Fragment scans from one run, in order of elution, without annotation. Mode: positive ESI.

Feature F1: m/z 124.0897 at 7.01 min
mz: 84.9643; 124.0912
intensity: 2; 100

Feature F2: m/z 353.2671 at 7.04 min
mz: 95.0213; 177.1363; 184.0723; 264.2731; 292.2560; 330.7543; 331.3086; 350.7592; 351.3217; 353.2668
intensity: 3; 5; 3; 5; 3; 7; 6; 4; 3; 100

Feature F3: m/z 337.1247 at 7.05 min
mz: 85.1088; 95.0907; 203.1314; 207.1295; 215.0387; 223.1788; 226.2291; 259.9971; 296.1892; 335.1715
intensity: 81; 62; 100; 84; 65; 84; 73; 95; 76; 73

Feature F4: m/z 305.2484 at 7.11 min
mz: 85.0687; 95.0895; 96.0955; 121.1061; 123.0827; 149.0994; 221.1570; 269.2293; 287.2440; 305.2511
intensity: 10; 22; 9; 14; 10; 13; 26; 9; 25; 100

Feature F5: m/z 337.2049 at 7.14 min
mz: 121.1069; 131.0067; 139.9894; 164.7997; 197.0302; 207.0672; 251.0953; 292.2679; 334.1076; 337.2043
intensity: 23; 39; 23; 22; 25; 37; 27; 56; 20; 100

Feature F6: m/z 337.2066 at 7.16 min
mz: 82.0785; 167.0404; 174.9939; 198.9846; 211.0333; 217.0377; 230.0526; 255.0726; 292.2625; 337.2076
intensity: 35; 41; 49; 31; 38; 39; 29; 27; 45; 100

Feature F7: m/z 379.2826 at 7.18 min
mz: 90.9809; 128.9586; 143.1202; 192.1125; 225.0956; 334.1614; 339.2226; 339.3118; 377.1869; 379.2796
intensity: 7; 10; 8; 11; 9; 13; 8; 9; 8; 100

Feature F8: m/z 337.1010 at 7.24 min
mz: 119.0811; 122.0977; 185.0120; 269.0321; 269.0801; 271.1053; 328.2428; 335.1759; 335.2229; 337.1050
intensity: 5; 4; 6; 4; 6; 4; 5; 6; 7; 100

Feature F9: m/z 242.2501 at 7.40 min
mz: 82.0782; 123.1221; 218.0300; 225.2474; 238.0096; 242.2511
intensity: 5; 6; 4; 8; 4; 100

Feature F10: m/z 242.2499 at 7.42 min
mz: 83.0894; 109.1038; 242.2502
intensity: 10; 8; 100

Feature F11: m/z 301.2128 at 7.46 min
mz: 109.1063; 122.0639; 131.1136; 214.1985; 240.2361; 257.2467; 258.2503; 259.2524; 276.2628; 301.2140
intensity: 3; 2; 7; 2; 2; 5; 22; 7; 11; 100

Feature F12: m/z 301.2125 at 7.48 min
mz: 123.1247; 240.2427; 254.0304; 257.2497; 258.2533; 275.2860; 276.2685; 282.1853; 299.2763; 301.2108
intensity: 7; 21; 7; 20; 70; 7; 7; 7; 11; 100

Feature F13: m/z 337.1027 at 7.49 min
mz: 96.0929; 121.1083; 160.9517; 174.9937; 177.1641; 313.1424; 319.0384; 331.2171; 335.1873; 337.1042
intensity: 4; 4; 6; 4; 4; 7; 8; 6; 4; 100

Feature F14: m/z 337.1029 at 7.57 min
mz: 102.9500; 128.9862; 159.0187; 199.0605; 263.0636; 269.1042; 275.1002; 279.1553; 312.8703; 337.1073
intensity: 4; 4; 4; 3; 5; 5; 5; 4; 5; 100

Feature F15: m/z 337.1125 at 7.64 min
mz: 81.0718; 111.1240; 165.1628; 191.1713; 335.2290; 337.1075
intensity: 3; 4; 3; 5; 5; 100

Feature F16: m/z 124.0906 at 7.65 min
mz: 83.0661; 84.0635; 124.0898
intensity: 18; 5; 100

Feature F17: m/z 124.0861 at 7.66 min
mz: 114.9690; 116.9715
intensity: 66; 100

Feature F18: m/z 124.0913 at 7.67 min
mz: 79.0593; 83.0620; 112.9534; 124.0910
intensity: 5; 4; 4; 100

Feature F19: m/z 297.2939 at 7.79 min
mz: 83.0894; 90.9825; 156.0702; 162.1180; 198.1602; 208.8914; 256.2651; 257.2679; 258.2670; 280.2372
intensity: 6; 7; 9; 10; 8; 7; 100; 46; 10; 6

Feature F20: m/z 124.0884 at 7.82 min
mz: 100.9541; 107.0698; 113.9683; 124.0917
intensity: 5; 4; 3; 100

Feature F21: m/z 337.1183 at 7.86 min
mz: 81.0758; 137.1320; 155.1337; 155.1935; 184.8893; 205.1276; 251.0097; 265.2523; 335.2490; 335.3025
intensity: 100; 73; 38; 78; 58; 67; 56; 47; 40; 40

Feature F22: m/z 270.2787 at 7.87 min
mz: 143.0766; 160.0851; 187.9195; 213.1201; 232.9783; 251.1959
intensity: 34; 51; 100; 45; 43; 53

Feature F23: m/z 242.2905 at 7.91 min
mz: 158.9636; 201.9539; 233.9121
intensity: 100; 85; 65

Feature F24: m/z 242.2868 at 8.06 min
mz: 80.9553; 113.1362; 162.1014; 172.1109; 189.9984; 229.9021; 242.2854
intensity: 4; 7; 7; 7; 6; 6; 100

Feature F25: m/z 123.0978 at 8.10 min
mz: 83.0663; 95.0694; 98.9444; 123.0939
intensity: 22; 32; 21; 100

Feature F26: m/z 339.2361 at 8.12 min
mz: 111.1163; 156.9896; 177.9868; 189.0115; 226.9596; 231.0391; 256.2641; 298.3105; 337.1036; 337.1928
intensity: 6; 8; 7; 6; 7; 6; 8; 100; 29; 6

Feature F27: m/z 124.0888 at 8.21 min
mz: 83.0697; 96.0494; 97.0828; 115.9620; 124.0918
intensity: 8; 3; 4; 3; 100

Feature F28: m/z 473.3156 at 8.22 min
mz: 249.0666; 286.3318; 287.1132; 305.1319; 351.0316; 361.1956; 362.2004; 417.2567; 424.7051; 471.3347
intensity: 58; 10; 10; 51; 12; 100; 21; 76; 9; 9

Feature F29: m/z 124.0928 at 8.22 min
mz: 84.0451; 116.9763; 124.0910
intensity: 3; 2; 100

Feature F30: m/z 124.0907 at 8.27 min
mz: 83.0674; 107.0633; 124.0907
intensity: 2; 2; 100

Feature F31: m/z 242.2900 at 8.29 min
mz: 200.0824; 239.0555; 242.2873
intensity: 4; 4; 100

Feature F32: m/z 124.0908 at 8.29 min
mz: 83.0642; 84.0492; 108.0534; 116.9809; 124.0921
intensity: 11; 11; 3; 6; 100

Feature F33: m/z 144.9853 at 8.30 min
mz: 121.9422; 121.9700; 123.9660; 131.9662
intensity: 4; 100; 13; 11

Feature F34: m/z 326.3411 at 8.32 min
mz: 90.9798; 184.8914; 186.8981; 192.8799; 202.8752; 222.8630; 232.8724; 243.8891; 284.2989; 326.3457
intensity: 17; 24; 8; 8; 7; 10; 13; 8; 51; 100

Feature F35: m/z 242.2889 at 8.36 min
mz: 175.9626; 184.8872; 200.9850; 203.1090; 216.1207; 233.9102; 238.9197; 242.2865
intensity: 11; 9; 5; 6; 5; 5; 6; 100

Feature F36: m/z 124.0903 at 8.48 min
mz: 82.0460; 83.0637; 84.9347; 101.9528; 116.9741; 124.0913
intensity: 2; 4; 1; 3; 1; 100

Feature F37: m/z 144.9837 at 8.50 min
mz: 104.0489; 121.9698; 123.9676; 131.9676; 144.9833
intensity: 4; 100; 6; 12; 20

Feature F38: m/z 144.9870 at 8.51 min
mz: 121.9699; 122.9743; 131.9654; 144.9848
intensity: 100; 4; 13; 24

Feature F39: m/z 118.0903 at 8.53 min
mz: 76.9383; 118.0907
intensity: 4; 100

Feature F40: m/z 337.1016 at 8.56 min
mz: 101.0637; 120.9811; 123.1191; 125.0954; 135.1208; 179.9890; 189.1209; 261.1834; 335.2298; 337.1062
intensity: 8; 6; 7; 7; 7; 11; 6; 8; 6; 100

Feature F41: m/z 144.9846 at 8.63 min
mz: 80.9454; 104.0495; 117.9558; 121.9699; 123.9667; 131.9675; 144.9850
intensity: 4; 3; 3; 100; 9; 10; 40

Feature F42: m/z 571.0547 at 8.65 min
mz: 120.9707; 215.1505; 235.9207; 282.2760; 285.8123; 353.8658; 384.2144; 546.9908; 568.5748; 571.0569
intensity: 9; 10; 10; 14; 10; 11; 13; 10; 17; 100

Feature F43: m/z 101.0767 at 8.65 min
mz: 79.5063; 97.5144; 98.5154; 101.0767
intensity: 11; 11; 8; 100

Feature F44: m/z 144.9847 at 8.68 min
mz: 121.9700; 123.9690; 127.0441; 131.9649; 144.9873
intensity: 100; 6; 3; 13; 19

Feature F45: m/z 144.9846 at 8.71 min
mz: 112.9553; 118.9704; 121.9691; 122.9576; 123.9687; 131.9656; 144.9855
intensity: 3; 4; 100; 5; 4; 20; 26

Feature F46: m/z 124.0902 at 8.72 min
mz: 82.9469; 83.0657; 124.0901
intensity: 3; 3; 100

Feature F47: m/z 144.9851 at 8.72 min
mz: 110.0051; 121.9698; 122.9736; 123.9681; 131.9667; 144.9846
intensity: 5; 100; 6; 11; 10; 41

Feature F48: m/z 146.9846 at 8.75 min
mz: 123.9680; 133.9691; 136.9737; 146.9831
intensity: 100; 14; 5; 42

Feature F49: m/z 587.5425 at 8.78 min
mz: 80.9527; 90.9812; 101.0763; 185.8892; 227.9588; 248.2397; 352.7997; 584.5256; 585.4761; 587.5511
intensity: 13; 8; 7; 6; 6; 8; 15; 8; 30; 100

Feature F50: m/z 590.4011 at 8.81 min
mz: 184.8932; 236.2407; 248.2370; 264.2685; 282.2866; 310.3082; 576.5727; 587.5482; 588.5495; 590.4034
intensity: 8; 14; 15; 30; 11; 11; 24; 100; 68; 87

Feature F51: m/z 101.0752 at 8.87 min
mz: 98.0127; 101.0758
intensity: 16; 100

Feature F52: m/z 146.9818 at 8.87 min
mz: 91.0601; 123.9678; 133.9646; 146.9829
intensity: 4; 100; 18; 26

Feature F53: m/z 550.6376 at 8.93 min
mz: 80.9389; 81.0768; 90.9816; 216.1476; 216.9263; 284.8311; 298.3569; 299.2855; 299.3550; 419.1303
intensity: 29; 36; 59; 37; 54; 42; 100; 33; 36; 29

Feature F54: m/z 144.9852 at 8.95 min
mz: 121.9706; 122.9699; 123.9678; 131.9634; 144.9842
intensity: 100; 6; 4; 14; 30

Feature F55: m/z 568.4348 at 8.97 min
mz: 281.2972; 282.2821; 283.2856; 299.3052; 309.3273; 310.3127; 311.3125; 488.3603; 565.5686; 566.5667
intensity: 10; 48; 13; 21; 11; 46; 10; 15; 100; 35

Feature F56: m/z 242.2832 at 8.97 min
mz: 84.0959; 85.1077; 99.1269; 171.1001; 173.0263; 178.1600; 198.2209; 220.8736; 228.9015; 242.2867
intensity: 5; 14; 8; 6; 8; 4; 6; 4; 5; 100

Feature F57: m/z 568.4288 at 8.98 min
mz: 205.1584; 281.2990; 282.2788; 283.2874; 299.3081; 310.3131; 311.3170; 327.3359; 565.5665; 566.5673
intensity: 11; 12; 82; 19; 14; 91; 21; 14; 100; 62

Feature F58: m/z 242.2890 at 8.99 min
mz: 114.9835; 115.9678; 119.9605; 177.9840; 179.1819; 182.0361; 182.9576; 184.8887; 201.1173; 242.2874
intensity: 4; 4; 6; 7; 6; 6; 5; 23; 7; 100

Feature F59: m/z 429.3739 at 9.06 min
mz: 90.9813; 149.1076; 165.0993; 190.9014; 191.1067; 226.9534; 415.1599; 427.3041; 427.3468; 429.3777
intensity: 51; 11; 59; 12; 25; 46; 18; 29; 12; 100

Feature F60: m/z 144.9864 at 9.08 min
mz: 121.9699; 123.9630; 131.9653; 144.9859
intensity: 100; 4; 13; 27

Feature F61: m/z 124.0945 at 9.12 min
mz: 81.9929; 82.0730; 83.0661; 84.0597; 116.9745; 124.0906
intensity: 1; 1; 2; 1; 1; 100

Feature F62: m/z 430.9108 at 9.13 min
mz: 90.9821; 158.9643; 163.1150; 165.0935; 175.1128; 226.9527; 428.3165; 429.2726; 429.3028; 429.3770
intensity: 13; 8; 8; 45; 10; 36; 7; 9; 12; 100

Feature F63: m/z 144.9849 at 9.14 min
mz: 118.9713; 121.9694; 131.9656; 144.9846
intensity: 3; 100; 14; 34

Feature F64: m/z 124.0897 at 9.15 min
mz: 83.0654; 84.0505; 84.0879; 107.0640; 112.0440; 124.0906
intensity: 2; 1; 1; 1; 1; 100

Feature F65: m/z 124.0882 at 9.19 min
mz: 83.0670; 85.0636; 124.0902
intensity: 3; 2; 100

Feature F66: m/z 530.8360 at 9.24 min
mz: 90.9800; 158.9662; 159.9680; 184.8990; 191.9091; 216.9753; 226.9537; 294.9391; 362.9235; 528.9606
intensity: 9; 32; 7; 9; 14; 8; 100; 8; 10; 8

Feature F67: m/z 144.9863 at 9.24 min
mz: 104.0493; 121.9695; 123.9671; 131.9658; 144.9858
intensity: 3; 100; 3; 20; 36

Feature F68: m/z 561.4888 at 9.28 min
mz: 90.9793; 158.9669; 185.1556; 226.9507; 264.2666; 333.2784; 559.3784; 559.5005; 559.5345; 561.4912
intensity: 15; 9; 7; 35; 8; 8; 15; 14; 14; 100

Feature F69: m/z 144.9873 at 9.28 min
mz: 121.9695; 131.9644; 144.9858
intensity: 100; 10; 15

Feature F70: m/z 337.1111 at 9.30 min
mz: 111.1188; 181.0571; 190.0979; 190.8981; 194.0992; 212.0458; 297.3002; 335.1745; 335.2330; 337.1061
intensity: 6; 7; 6; 5; 10; 7; 5; 5; 10; 100

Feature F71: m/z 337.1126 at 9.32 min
mz: 111.0855; 139.0400; 152.0069; 153.0503; 169.0343; 181.0502; 199.0021; 221.1211; 226.9527; 268.9973
intensity: 46; 40; 58; 46; 100; 77; 40; 65; 49; 46

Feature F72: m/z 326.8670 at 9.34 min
mz: 90.9819; 148.0108; 158.9660; 190.9033; 235.8986; 236.9356; 261.8928; 263.8891; 279.9037; 282.8637
intensity: 100; 6; 54; 12; 8; 5; 8; 6; 7; 6

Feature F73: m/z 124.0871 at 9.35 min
mz: 83.0666; 121.9679; 124.0905
intensity: 3; 1; 100

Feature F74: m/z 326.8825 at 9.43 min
mz: 90.9818; 116.9735; 158.9676; 159.9708; 208.9181; 228.9057; 259.8946; 263.8970; 283.1627; 325.1982
intensity: 100; 8; 77; 9; 9; 9; 7; 7; 8; 11

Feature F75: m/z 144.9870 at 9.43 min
mz: 121.9697; 123.9682; 131.9660; 144.9859
intensity: 100; 6; 11; 36

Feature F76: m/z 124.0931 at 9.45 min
mz: 83.0675; 84.1120; 107.0649; 124.0906
intensity: 3; 2; 1; 100

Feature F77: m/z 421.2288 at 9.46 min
mz: 174.2178; 216.9162; 221.0539; 261.1513; 309.2027; 324.9933; 351.9960; 354.9446; 419.2713; 421.2330
intensity: 12; 10; 11; 9; 10; 10; 9; 8; 28; 100

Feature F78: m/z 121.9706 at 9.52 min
mz: 121.0799; 121.9687; 122.0704; 122.0996
intensity: 6; 100; 5; 8

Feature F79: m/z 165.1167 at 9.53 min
mz: 107.0646; 124.0905; 125.0718; 125.0916; 149.0743; 165.1173
intensity: 21; 100; 9; 8; 11; 63

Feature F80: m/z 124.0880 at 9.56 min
mz: 83.0648; 84.0492; 102.9627; 107.0648; 116.9722; 124.0903
intensity: 1; 1; 1; 1; 1; 100

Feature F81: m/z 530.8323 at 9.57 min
mz: 78.0836; 90.9794; 140.0703; 158.9657; 191.0769; 226.9557; 284.8145; 349.1665; 403.2886; 519.0862
intensity: 6; 7; 5; 16; 7; 100; 5; 5; 8; 8

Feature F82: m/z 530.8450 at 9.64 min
mz: 78.9647; 90.9835; 91.9882; 158.9642; 226.9531; 273.0291; 294.9543; 336.9670; 362.9312; 465.2207
intensity: 5; 8; 5; 11; 100; 5; 5; 5; 5; 4

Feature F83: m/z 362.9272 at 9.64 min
mz: 90.9817; 135.0017; 158.9658; 161.0283; 226.9524; 237.1647; 295.0047; 295.1426; 297.0685; 361.1436
intensity: 84; 6; 37; 9; 100; 8; 6; 7; 6; 10

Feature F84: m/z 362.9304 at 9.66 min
mz: 90.9816; 91.9622; 106.9689; 158.9698; 170.0291; 190.9032; 226.9533; 278.0970; 295.9814; 361.1427
intensity: 60; 6; 6; 37; 4; 6; 100; 5; 5; 20

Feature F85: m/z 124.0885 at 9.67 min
mz: 83.0639; 98.9552; 104.9581; 107.0659; 124.0908
intensity: 1; 1; 1; 1; 100

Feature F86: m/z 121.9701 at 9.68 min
mz: 82.0641; 83.0662; 121.9704
intensity: 7; 7; 100

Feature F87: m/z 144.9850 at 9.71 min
mz: 121.9700; 131.9641; 144.9852
intensity: 100; 13; 30

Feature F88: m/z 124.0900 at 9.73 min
mz: 83.0653; 107.0673; 124.0901
intensity: 2; 1; 100

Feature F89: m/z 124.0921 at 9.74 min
mz: 83.0688; 84.0674; 107.0648; 124.0911
intensity: 3; 1; 2; 100

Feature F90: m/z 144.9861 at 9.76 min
mz: 121.9698; 131.9639; 144.9846
intensity: 100; 11; 25

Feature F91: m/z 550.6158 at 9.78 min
mz: 225.7897; 294.2131; 296.3354; 298.3539; 299.3447; 408.1821; 451.0797; 534.5315; 541.1499; 547.3582
intensity: 21; 15; 34; 100; 25; 26; 25; 18; 16; 16

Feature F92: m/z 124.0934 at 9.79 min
mz: 83.0659; 107.0648; 124.0909
intensity: 5; 3; 100

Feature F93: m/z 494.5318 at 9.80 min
mz: 149.1352; 158.9678; 168.1507; 242.2420; 256.2635; 362.9084; 381.3372; 453.7851; 457.1746; 494.5327
intensity: 4; 9; 5; 4; 4; 6; 5; 5; 5; 100

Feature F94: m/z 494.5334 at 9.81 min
mz: 90.9805; 109.1056; 120.1174; 158.9673; 233.0879; 256.2607; 286.8419; 328.9622; 355.2808; 494.5323
intensity: 8; 10; 6; 25; 7; 7; 5; 6; 6; 100

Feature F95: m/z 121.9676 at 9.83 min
mz: 120.9916; 121.1124; 121.9450; 121.9688; 122.0643; 122.0766; 122.0992
intensity: 5; 6; 6; 100; 8; 11; 11

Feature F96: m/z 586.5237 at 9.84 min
mz: 226.9533; 263.2636; 337.1014; 352.9010; 542.9706; 548.9918; 582.8764; 583.4681; 584.4718; 586.5190
intensity: 14; 12; 9; 16; 8; 8; 8; 8; 9; 100

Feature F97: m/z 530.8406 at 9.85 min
mz: 90.9789; 158.9680; 161.0608; 226.9096; 226.9518; 277.9370; 294.9478; 318.7397; 326.9412; 362.9252
intensity: 24; 23; 7; 6; 100; 7; 17; 7; 8; 10

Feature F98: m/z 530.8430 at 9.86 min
mz: 90.9802; 158.9672; 193.0998; 226.9530; 227.9632; 324.9317; 352.7942; 362.9316; 392.9139; 529.2863
intensity: 29; 39; 4; 100; 10; 4; 4; 7; 5; 4

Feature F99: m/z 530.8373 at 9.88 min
mz: 90.9822; 144.8917; 148.9333; 158.9668; 186.9972; 191.0202; 226.9542; 252.1777; 528.4307; 529.3280
intensity: 28; 9; 6; 44; 6; 7; 100; 6; 9; 12

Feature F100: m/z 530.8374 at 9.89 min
mz: 90.9811; 91.9822; 107.9699; 158.9638; 226.9539; 242.8540; 259.0061; 294.9360; 360.3544; 362.9262
intensity: 22; 7; 10; 32; 100; 8; 12; 9; 8; 8

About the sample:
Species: Homo sapiens
Instrument: impact
Time: day 24
Extract: ethanol-water (9:1)
Method: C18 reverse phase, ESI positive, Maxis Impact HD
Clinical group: healthy
Material: feces
Data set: Malawi Legume Study
